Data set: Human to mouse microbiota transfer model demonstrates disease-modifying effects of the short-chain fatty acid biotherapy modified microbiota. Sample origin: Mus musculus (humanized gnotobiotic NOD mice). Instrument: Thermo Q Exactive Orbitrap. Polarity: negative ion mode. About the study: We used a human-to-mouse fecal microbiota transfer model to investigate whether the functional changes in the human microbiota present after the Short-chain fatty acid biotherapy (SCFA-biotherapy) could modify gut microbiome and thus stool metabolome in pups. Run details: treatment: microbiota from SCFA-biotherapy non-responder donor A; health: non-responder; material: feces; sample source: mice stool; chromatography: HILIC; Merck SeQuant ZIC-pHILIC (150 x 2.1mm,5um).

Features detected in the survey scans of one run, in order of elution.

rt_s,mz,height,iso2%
445,605.4049,8.8e5,-
445,140.0714,3.1e5,-
446,809.4669,6.1e5,-
446,203.1286,4.6e5,-
446,239.1397,3.2e5,-
448,94.9804,1.7e6,-
448,255.0664,7.6e5,-
448,112.9854,6.6e5,-
448,361.1403,4.1e5,-
448,271.0605,3.8e5,-
448,194.9966,3.3e5,-
448,606.4078,3.0e5,-
448,172.0248,2.6e5,-
448,338.0884,2.4e5,-
449,281.1299,1.5e6,-
450,301.1438,1.8e6,-
450,424.2463,3.4e5,-
451,284.6468,1.4e6,-
451,569.3008,1.2e6,-
451,409.1890,7.9e5,-
451,294.1790,7.1e5,-
451,493.1125,7.1e5,-
451,469.2254,6.2e5,-
451,234.6109,5.6e5,-
451,277.1556,5.1e5,-
451,263.1294,5.0e5,-
452,323.6258,2.5e6,-
452,349.1406,2.0e6,-
452,255.0177,1.4e6,-
452,499.3056,1.3e6,-
452,411.2378,9.2e5,-
452,195.0916,8.5e5,-
452,486.2237,8.2e5,-
452,675.8049,7.9e5,-
452,298.6348,7.7e5,-
452,941.5074,7.3e5,-
452,129.0918,7.2e5,-
452,494.6961,7.0e5,-
452,425.2889,6.7e5,-
452,387.1540,6.6e5,-
452,281.6319,6.4e5,-
452,242.0664,6.3e5,-
452,302.1480,6.2e5,-
452,611.2554,6.0e5,-
452,493.1605,5.8e5,-
452,327.1347,5.7e5,-
452,391.1786,5.2e5,-
452,130.9309,4.7e5,-
452,594.2763,4.6e5,-
452,410.2878,4.4e5,-
452,394.1978,4.1e5,-
452,239.1289,3.9e5,-
453,210.1257,2.6e6,-
453,116.9343,2.3e6,-
453,502.3243,1.2e6,-
453,214.6094,6.4e5,-
453,318.0971,6.3e5,-
453,299.1495,5.5e5,-
453,381.1908,4.5e5,-
453,464.3033,4.2e5,-
453,152.0713,4.1e5,-
454,316.6361,1.6e6,-
454,206.9965,6.2e5,-
454,329.0676,4.8e5,-
455,123.9018,2.0e6,-
455,125.8997,1.5e6,-
455,154.0871,1.4e6,-
455,675.3026,9.6e5,-
455,481.1126,9.0e5,-
456,365.1353,2.5e6,-
456,284.1254,2.4e6,-
456,373.1122,2.3e6,-
456,263.0561,1.2e6,-
456,305.0680,1.1e6,-
457,141.0191,2.6e6,-
457,204.0330,2.5e6,-
457,394.1139,2.5e6,-
457,167.0348,2.3e6,-
457,260.6148,2.2e6,-
457,284.0773,2.0e6,-
457,360.1083,2.0e6,-
457,385.1132,2.0e6,-
457,320.0776,1.9e6,-
457,349.0925,1.9e6,-
457,171.0661,1.9e6,-
457,339.1072,1.7e6,-
457,247.1186,1.7e6,-
457,371.0970,1.7e6,-
457,215.0925,1.6e6,-
457,342.1181,1.6e6,-
457,273.0983,1.5e6,-
457,403.0995,1.4e6,-
457,189.0310,1.2e6,-
457,331.0827,1.2e6,-
458,280.1188,2.6e6,-
458,265.1192,2.6e6,-
458,310.1286,2.6e6,-
458,354.1186,2.5e6,-
458,338.1241,2.5e6,-
458,513.1750,2.5e6,-
